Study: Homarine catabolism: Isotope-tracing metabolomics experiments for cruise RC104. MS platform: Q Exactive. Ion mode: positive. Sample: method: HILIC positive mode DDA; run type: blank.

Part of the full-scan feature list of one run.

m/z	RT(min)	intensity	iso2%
239.9883	13.43	6.8e3	-
117.1137	13.43	6.4e3	-
159.9746	13.43	5.6e3	-
216.0052	13.46	8.6e3	-
455.9710	13.46	8.1e3	-
336.3257	13.46	7.1e3	-
217.1068	13.48	1.1e4	-
374.9618	13.48	7.3e3	-
134.1175	13.51	3.5e4	-
154.9477	13.51	1.8e4	-
307.9560	13.51	1.6e4	-
123.0657	13.51	1.2e4	-
324.9677	13.51	9.9e3	-
285.9883	13.51	9.9e3	-
112.0508	13.51	9.4e3	-
286.9852	13.51	8.6e3	-
123.3942	13.55	1.5e4	-
319.1144	13.55	1.4e4	-
226.0239	13.55	1.2e4	-
164.6116	13.55	1.1e4	-
312.0159	13.55	9.4e3	-
113.0712	13.55	8.5e3	-
182.0278	13.55	8.2e3	-
273.9394	13.55	7.2e3	-
83.0393	13.55	7.0e3	-
115.0602	13.58	1.6e4	-
183.0325	13.58	1.4e4	-
253.9521	13.58	1.1e4	-
225.9839	13.58	1.1e4	-
300.9652	13.58	9.5e3	-
115.0949	13.58	8.9e3	-
269.9736	13.58	7.3e3	-
115.9642	13.58	6.8e3	-
370.9905	13.58	6.4e3	-
375.1159	13.60	8.4e3	-
359.1381	13.63	1.3e4	-
163.0752	13.63	9.1e3	-
176.0254	13.63	9.0e3	-
163.5244	13.63	8.9e3	-
193.1335	13.63	8.6e3	-
